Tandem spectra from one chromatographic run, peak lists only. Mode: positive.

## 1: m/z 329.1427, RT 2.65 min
103.054 18%; 109.060 13%
120.078 100%; 121.082 16%
123.044 13%; 136.074 20%
163.042 13%; 164.066 38%
164.104 14%; 165.052 16%
170.116 16%; 182.079 26%
184.039 12%; 210.108 28%
215.133 16%; 225.129 11%
283.134 11%; 327.184 18%

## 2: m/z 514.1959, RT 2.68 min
91.054 8%; 114.054 6%
128.068 4%; 132.063 38%
133.067 3%; 136.073 6%
146.075 5%; 160.058 100%
161.062 9%; 162.071 4%
187.106 4%; 196.060 3%
252.121 6%; 261.104 37%
262.106 5%; 280.112 36%
281.115 8%; 381.162 7%

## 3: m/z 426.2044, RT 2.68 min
102.056 26%; 130.083 39%
132.063 28%; 136.074 41%
147.111 50%; 160.056 100%
181.057 28%; 190.069 40%
215.135 21%; 217.080 34%
226.144 33%; 237.119 60%
244.162 56%; 245.168 28%
261.107 39%; 279.141 24%
424.137 23%; 424.197 28%

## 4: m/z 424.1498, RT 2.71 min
116.069 11%; 129.101 13%
132.064 42%; 136.071 13%
139.037 10%; 144.064 11%
160.057 100%; 161.061 14%
162.073 17%; 172.057 12%
190.068 54%; 191.070 11%
217.078 10%; 244.164 13%
261.102 29%; 265.116 10%
291.112 13%; 422.172 12%

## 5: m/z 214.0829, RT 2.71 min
103.053 14%; 108.089 9%
120.077 20%; 128.054 12%
142.061 15%; 152.066 15%
154.059 21%; 167.069 27%
168.079 17%; 169.074 10%
170.053 12%; 170.094 13%
172.087 11%; 183.062 16%
198.092 18%; 199.095 100%
200.100 31%; 200.135 17%

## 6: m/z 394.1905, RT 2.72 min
120.079 100%; 122.061 14%
129.099 17%; 136.071 32%
140.072 14%; 180.064 13%
187.141 72%; 215.135 25%
233.162 24%; 234.071 13%
245.104 13%; 265.110 14%
308.155 13%; 320.149 13%
324.158 14%; 392.170 13%
392.225 14%; 394.196 13%

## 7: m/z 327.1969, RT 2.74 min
101.060 24%; 120.080 63%
125.073 21%; 133.083 37%
164.102 25%; 180.103 39%
182.078 24%; 185.160 24%
191.068 21%; 194.117 20%
207.110 42%; 210.109 49%
215.133 55%; 229.148 58%
240.109 26%; 266.076 20%
268.111 25%; 325.182 100%

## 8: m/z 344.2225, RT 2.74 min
110.067 28%; 120.079 25%
133.083 100%; 134.085 29%
137.021 39%; 165.068 25%
166.056 24%; 177.108 44%
187.103 46%; 198.079 27%
212.095 27%; 223.081 21%
241.115 28%; 255.062 45%
265.044 26%; 283.056 57%
327.194 27%; 342.165 46%

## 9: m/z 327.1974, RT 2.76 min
95.056 33%; 120.078 71%
133.084 100%; 136.074 32%
149.058 34%; 161.056 35%
163.058 39%; 164.107 39%
180.059 33%; 182.080 32%
192.100 47%; 207.110 53%
210.109 89%; 225.125 38%
229.152 75%; 230.134 33%
250.096 33%; 325.181 99%

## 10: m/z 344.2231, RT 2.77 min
129.100 23%; 133.083 100%
134.090 22%; 136.072 20%
141.101 24%; 177.109 64%
184.091 26%; 187.102 26%
201.121 22%; 237.053 22%
255.062 48%; 265.044 21%
283.054 19%; 283.101 20%
283.174 20%; 325.183 20%
327.204 29%; 342.169 25%

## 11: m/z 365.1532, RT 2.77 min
120.080 12%; 136.073 8%
146.087 8%; 147.090 8%
157.086 8%; 157.130 10%
163.044 16%; 172.097 7%
180.101 8%; 182.079 14%
188.067 12%; 217.095 8%
245.091 19%; 263.100 22%
305.151 25%; 347.156 10%
363.155 100%; 365.154 18%

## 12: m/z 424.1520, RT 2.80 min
114.054 16%; 130.084 19%
132.064 94%; 136.072 39%
137.075 16%; 156.070 17%
158.095 16%; 160.057 100%
161.061 16%; 162.072 20%
182.079 18%; 190.067 79%
196.144 20%; 214.156 16%
215.136 35%; 216.139 15%
261.104 28%; 291.116 19%

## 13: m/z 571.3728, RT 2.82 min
129.101 6%; 132.099 9%
133.087 5%; 136.074 6%
164.065 5%; 177.110 6%
183.108 4%; 199.176 11%
212.099 6%; 215.134 4%
217.122 4%; 231.095 5%
232.111 6%; 245.181 100%
246.186 19%; 276.079 4%
327.198 12%; 475.197 5%

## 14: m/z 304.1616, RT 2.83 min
115.053 11%; 117.056 10%
130.063 16%; 132.078 51%
133.082 12%; 142.062 14%
144.078 47%; 146.058 24%
159.089 100%; 160.092 20%
170.057 20%; 176.067 8%
180.095 10%; 186.107 9%
188.069 26%; 200.069 8%
205.097 10%; 285.124 8%

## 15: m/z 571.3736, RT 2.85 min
129.100 6%; 132.103 7%
133.085 7%; 136.075 5%
158.097 6%; 173.126 5%
199.178 14%; 229.151 6%
232.109 7%; 243.088 5%
245.105 5%; 245.182 100%
245.225 6%; 246.184 17%
321.139 5%; 324.105 5%
327.200 12%; 569.242 6%

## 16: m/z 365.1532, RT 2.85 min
120.078 12%; 136.075 11%
147.086 12%; 158.101 10%
163.039 12%; 175.082 10%
182.079 23%; 211.081 10%
231.116 10%; 247.106 20%
263.099 16%; 265.121 13%
267.125 11%; 281.144 22%
305.152 33%; 347.148 14%
350.137 11%; 363.158 100%

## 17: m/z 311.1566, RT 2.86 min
101.059 5%; 108.044 4%
111.054 7%; 112.038 16%
147.093 4%; 149.068 10%
193.050 4%; 193.094 32%
194.096 4%; 209.125 14%
210.129 4%; 211.105 35%
211.139 5%; 212.095 6%
236.088 4%; 293.147 10%
309.179 15%; 311.156 100%

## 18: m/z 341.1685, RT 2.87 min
101.058 7%; 110.069 7%
123.052 13%; 133.085 14%
137.020 6%; 161.069 23%
164.072 6%; 177.106 11%
187.083 20%; 205.094 45%
206.098 12%; 241.116 30%
242.115 9%; 255.062 13%
265.045 7%; 283.055 8%
339.192 9%; 341.167 100%

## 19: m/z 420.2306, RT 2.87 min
110.069 62%; 129.101 34%
136.077 26%; 146.058 20%
156.075 20%; 158.094 37%
159.073 32%; 160.059 24%
164.068 78%; 199.040 23%
209.137 21%; 231.107 22%
253.047 20%; 253.089 42%
318.127 27%; 364.121 34%
382.130 20%; 418.182 100%

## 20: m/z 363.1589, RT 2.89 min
137.021 14%; 145.026 7%
157.130 7%; 161.057 10%
163.037 16%; 164.043 12%
200.102 7%; 221.108 6%
235.139 9%; 239.065 8%
255.060 18%; 263.138 7%
279.061 6%; 283.057 10%
305.153 44%; 361.134 7%
361.169 6%; 363.160 100%

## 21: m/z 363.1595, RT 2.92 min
135.041 6%; 147.044 6%
157.098 7%; 157.129 6%
163.038 35%; 182.087 7%
191.037 6%; 197.125 7%
200.098 6%; 219.107 6%
219.151 8%; 255.064 6%
263.133 9%; 283.058 7%
305.156 51%; 306.158 11%
344.117 6%; 363.159 100%

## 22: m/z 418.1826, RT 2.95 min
110.067 17%; 120.080 14%
129.100 13%; 146.059 15%
164.068 21%; 168.082 13%
178.084 15%; 181.050 13%
187.140 15%; 217.052 16%
226.116 14%; 230.104 12%
271.062 12%; 318.131 21%
332.150 13%; 416.133 14%
416.188 13%; 418.182 100%

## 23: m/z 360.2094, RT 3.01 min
102.054 41%; 120.078 26%
132.101 37%; 136.077 24%
143.116 36%; 150.059 48%
163.036 100%; 182.089 28%
183.108 33%; 185.164 53%
197.126 54%; 200.100 49%
201.119 63%; 235.073 52%
243.134 64%; 255.060 31%
305.152 23%; 358.128 32%

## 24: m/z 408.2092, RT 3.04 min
120.079 100%; 121.082 12%
129.100 12%; 130.043 9%
138.091 10%; 146.058 9%
148.057 12%; 182.082 12%
233.161 27%; 235.052 9%
261.140 13%; 289.152 10%
291.129 11%; 293.144 19%
309.140 16%; 390.118 9%
393.193 10%; 406.160 16%

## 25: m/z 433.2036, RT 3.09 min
120.080 7%; 130.087 7%
136.074 8%; 157.136 8%
164.069 12%; 173.128 10%
178.084 16%; 187.113 6%
217.095 6%; 230.084 8%
247.059 8%; 251.113 11%
273.080 7%; 332.147 15%
390.154 7%; 431.148 7%
431.192 6%; 433.202 100%

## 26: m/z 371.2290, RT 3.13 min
89.060 8%; 110.073 8%
120.079 7%; 130.068 6%
133.086 100%; 134.088 15%
136.076 10%; 157.075 6%
164.069 7%; 177.111 26%
188.065 9%; 196.146 6%
214.106 15%; 216.102 7%
217.083 6%; 283.170 8%
354.128 6%; 371.225 6%

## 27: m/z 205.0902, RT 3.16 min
100.992 47%; 113.038 14%
119.000 15%; 120.081 18%
126.041 12%; 139.052 47%
143.002 22%; 145.017 100%
146.019 11%; 147.022 11%
161.063 45%; 162.065 11%
163.027 80%; 164.030 16%
181.037 11%; 183.076 47%
189.043 68%; 190.047 14%

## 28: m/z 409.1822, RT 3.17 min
120.079 11%; 129.101 7%
136.076 6%; 138.090 7%
153.055 6%; 164.070 5%
166.131 5%; 195.042 5%
205.094 6%; 222.117 7%
245.131 5%; 249.128 7%
251.149 7%; 289.156 7%
349.183 43%; 350.186 11%
407.187 100%; 409.182 97%

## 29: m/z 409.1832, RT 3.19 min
120.083 12%; 129.102 7%
130.050 6%; 136.075 6%
138.093 5%; 145.027 6%
150.053 6%; 151.085 6%
165.069 5%; 200.075 6%
202.086 6%; 291.135 8%
309.120 5%; 349.182 43%
350.186 15%; 403.182 6%
407.189 100%; 409.186 77%

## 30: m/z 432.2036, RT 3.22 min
120.080 10%; 143.118 16%
157.133 17%; 164.070 12%
171.115 11%; 173.127 8%
178.087 20%; 183.111 31%
185.130 9%; 200.142 8%
201.123 14%; 221.135 16%
229.119 19%; 229.150 15%
300.122 8%; 318.133 8%
332.147 12%; 432.201 100%

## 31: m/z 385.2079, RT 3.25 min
103.039 52%; 120.080 100%
133.087 50%; 162.093 26%
165.057 17%; 177.108 44%
195.074 18%; 206.080 22%
208.096 17%; 213.090 20%
229.157 46%; 240.126 31%
283.136 20%; 339.210 17%
370.168 18%; 371.230 26%
383.179 19%; 383.216 22%

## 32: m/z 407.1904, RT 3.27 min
132.989 2%; 136.075 5%
147.063 2%; 163.038 2%
164.075 2%; 178.086 2%
187.099 2%; 190.083 2%
239.066 2%; 240.100 2%
251.103 2%; 302.140 2%
349.184 32%; 349.245 2%
350.191 7%; 373.160 2%
405.176 3%; 407.190 100%

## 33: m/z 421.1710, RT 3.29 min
110.069 3%; 120.082 3%
136.077 5%; 152.065 3%
159.090 3%; 160.085 3%
173.130 3%; 180.106 3%
224.098 4%; 285.129 3%
305.160 7%; 363.164 51%
364.168 11%; 374.164 3%
376.203 4%; 405.217 3%
419.192 3%; 421.171 100%

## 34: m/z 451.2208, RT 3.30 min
104.058 7%; 120.081 100%
121.085 13%; 129.102 7%
136.078 6%; 141.066 12%
148.115 5%; 159.078 15%
187.073 23%; 189.104 5%
202.087 5%; 219.144 5%
235.058 5%; 235.108 19%
236.114 5%; 245.100 5%
263.107 6%; 265.156 21%

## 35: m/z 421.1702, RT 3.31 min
110.072 2%; 127.040 2%
129.101 2%; 136.076 5%
141.105 2%; 159.089 2%
240.109 2%; 253.084 2%
275.139 2%; 301.129 2%
305.161 8%; 363.165 54%
364.167 8%; 365.171 3%
375.184 2%; 391.196 2%
419.202 2%; 421.171 100%

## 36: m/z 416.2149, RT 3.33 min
103.040 100%; 119.073 20%
120.080 33%; 131.071 18%
143.119 19%; 147.067 21%
150.055 23%; 150.090 20%
152.077 22%; 165.079 19%
166.085 18%; 173.126 19%
180.101 19%; 252.106 19%
356.114 29%; 400.138 19%
414.167 30%; 416.213 21%

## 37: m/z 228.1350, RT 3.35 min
109.066 3%; 127.056 3%
153.058 6%; 154.066 56%
155.067 9%; 179.060 4%
180.069 5%; 181.077 100%
182.079 20%; 199.088 51%
200.091 12%

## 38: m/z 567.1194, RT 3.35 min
120.080 47%; 172.027 35%
185.063 47%; 196.062 65%
197.060 44%; 199.016 34%
212.084 37%; 224.080 50%
226.048 35%; 239.111 100%
255.067 44%; 255.103 50%
256.072 35%; 257.087 34%
300.067 51%; 327.087 67%
328.093 38%; 344.055 39%

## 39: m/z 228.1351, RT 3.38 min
100.993 11%; 124.993 8%
139.055 10%; 145.017 31%
153.060 6%; 154.066 55%
155.065 15%; 161.066 17%
163.029 26%; 169.086 6%
181.076 100%; 182.079 23%
183.078 13%; 189.045 29%
199.087 68%; 200.092 12%
205.092 15%; 207.056 24%

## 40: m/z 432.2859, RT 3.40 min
131.070 4%; 133.087 100%
134.091 7%; 164.071 5%
175.098 4%; 177.113 49%
178.116 4%; 221.139 8%
227.105 17%; 239.148 3%
283.177 3%; 327.202 4%
371.230 6%; 415.257 19%
416.261 3%

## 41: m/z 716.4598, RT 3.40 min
132.103 34%; 133.086 7%
143.119 98%; 144.122 10%
171.114 100%; 172.117 10%
177.112 7%; 245.186 4%
284.196 6%; 302.208 53%
303.211 11%; 327.199 4%
415.257 13%; 416.257 3%

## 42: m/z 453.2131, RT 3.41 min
110.075 4%; 120.080 7%
148.082 4%; 153.097 3%
164.067 3%; 166.085 4%
178.087 3%; 202.072 4%
215.161 3%; 227.103 5%
229.155 4%; 261.127 3%
268.105 4%; 341.229 4%
356.138 3%; 372.134 3%
451.226 3%; 453.212 100%

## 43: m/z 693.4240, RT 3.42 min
120.082 65%; 121.085 4%
132.103 5%; 133.087 9%
177.113 6%; 233.167 6%
279.173 100%; 280.177 21%
415.259 10%

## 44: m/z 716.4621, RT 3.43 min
130.090 4%; 132.103 31%
133.087 15%; 143.119 100%
144.121 6%; 171.115 100%
172.116 9%; 177.114 14%
189.125 13%; 245.190 5%
284.194 8%; 302.210 84%
303.212 16%; 305.156 4%
415.259 12%; 416.258 5%
453.197 4%; 469.179 5%

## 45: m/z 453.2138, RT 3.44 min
120.082 5%; 136.074 5%
177.101 4%; 187.100 4%
215.144 4%; 217.081 5%
221.136 4%; 227.109 6%
234.110 4%; 284.099 3%
324.150 4%; 326.141 4%
393.214 20%; 394.215 8%
409.176 4%; 434.152 4%
451.220 99%; 453.215 100%

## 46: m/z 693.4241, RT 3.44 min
120.082 76%; 121.086 7%
132.103 4%; 133.087 10%
177.114 6%; 233.165 5%
279.173 100%; 280.176 14%
281.179 3%; 415.258 7%

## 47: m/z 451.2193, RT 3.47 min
110.069 1%; 116.069 1%
120.082 2%; 129.099 1%
150.099 1%; 227.103 1%
235.109 1%; 236.089 1%
251.081 1%; 390.170 1%
393.213 33%; 394.216 7%
451.219 100%

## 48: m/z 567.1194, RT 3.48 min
168.034 45%; 181.097 40%
196.067 56%; 197.065 51%
211.077 65%; 212.087 49%
213.093 44%; 224.084 42%
227.072 50%; 239.106 66%
255.066 45%; 256.076 66%
268.076 53%; 283.101 100%
300.065 56%; 327.093 53%
371.077 37%; 453.204 50%

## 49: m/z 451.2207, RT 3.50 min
136.077 1%; 279.174 1%
349.183 1%; 393.214 33%
394.218 8%; 395.215 1%
451.221 100%

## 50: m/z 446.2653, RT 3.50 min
103.040 100%; 131.072 11%
133.087 47%; 147.066 26%
155.081 9%; 163.098 12%
164.071 10%; 175.098 19%
177.113 22%; 183.114 9%
191.101 12%; 209.117 9%
227.129 10%; 246.150 12%
254.124 9%; 265.133 18%
290.125 11%; 444.214 10%

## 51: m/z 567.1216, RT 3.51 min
120.083 70%; 154.017 49%
159.082 45%; 164.074 48%
180.103 44%; 182.044 46%
196.065 74%; 197.063 50%
211.078 77%; 212.090 55%
213.090 44%; 224.085 54%
239.112 65%; 255.101 45%
283.103 67%; 314.090 48%
327.089 100%; 344.060 51%

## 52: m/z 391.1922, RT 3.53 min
119.051 4%; 120.081 10%
132.083 4%; 136.077 32%
150.058 3%; 173.072 7%
187.086 3%; 235.143 5%
245.128 11%; 246.131 5%
249.160 5%; 273.126 62%
274.129 10%; 275.138 4%
291.137 18%; 292.131 5%
373.183 4%; 391.192 100%

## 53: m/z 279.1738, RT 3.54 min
103.055 15%; 105.076 5%
120.082 100%; 121.087 10%
124.039 4%; 132.050 4%
135.091 6%; 138.086 4%
149.024 5%; 151.066 4%
162.093 4%; 164.074 4%
166.089 6%; 171.086 4%
177.114 4%; 221.131 4%
244.061 4%; 251.082 4%

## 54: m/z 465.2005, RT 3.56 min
136.077 5%; 162.091 2%
229.155 6%; 232.136 2%
234.126 2%; 251.098 2%
265.108 5%; 267.115 2%
295.078 3%; 296.081 2%
318.147 3%; 349.187 6%
407.194 42%; 408.195 8%
409.200 3%; 462.198 2%
463.255 3%; 465.201 100%

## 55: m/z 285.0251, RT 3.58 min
92.052 17%; 108.046 100%
109.051 10%; 130.018 10%
132.014 4%; 133.104 4%
156.014 81%; 157.015 9%
171.118 3%; 233.160 3%

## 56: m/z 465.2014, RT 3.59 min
116.075 10%; 120.085 23%
136.079 19%; 164.074 16%
166.087 11%; 172.076 11%
180.101 13%; 198.083 10%
207.115 11%; 229.155 27%
250.110 21%; 269.148 11%
380.200 11%; 404.186 27%
407.195 32%; 447.168 11%
463.201 12%; 465.201 100%

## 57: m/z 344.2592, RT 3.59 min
131.045 19%; 142.121 22%
146.062 17%; 152.101 18%
159.090 16%; 161.059 28%
185.168 100%; 187.151 35%
192.072 18%; 229.158 64%
239.101 21%; 245.187 17%
251.094 22%; 253.101 22%
256.104 16%; 267.075 17%
299.174 16%; 342.148 23%

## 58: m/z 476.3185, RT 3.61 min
89.062 3%; 131.074 4%
133.089 100%; 134.091 8%
175.100 4%; 177.116 53%
178.117 5%; 221.141 10%
227.109 3%; 239.153 3%
249.121 28%; 265.169 3%
415.262 5%; 459.286 20%
460.291 6%

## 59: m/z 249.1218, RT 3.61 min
100.994 52%; 124.995 15%
139.054 41%; 145.019 100%
161.067 45%; 163.030 57%
174.075 14%; 181.040 16%
183.081 33%; 189.046 85%
190.052 13%; 196.087 14%
205.095 39%; 207.057 82%
225.066 13%; 227.109 48%
233.074 92%; 249.123 36%

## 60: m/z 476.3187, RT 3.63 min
131.073 4%; 133.089 100%
134.091 7%; 175.099 4%
177.115 48%; 178.118 6%
221.142 9%; 249.121 21%
265.169 4%; 415.260 3%
459.289 18%; 460.293 6%

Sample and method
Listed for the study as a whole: Homo sapiens, Rattus norvegicus
MS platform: maXis
Preparation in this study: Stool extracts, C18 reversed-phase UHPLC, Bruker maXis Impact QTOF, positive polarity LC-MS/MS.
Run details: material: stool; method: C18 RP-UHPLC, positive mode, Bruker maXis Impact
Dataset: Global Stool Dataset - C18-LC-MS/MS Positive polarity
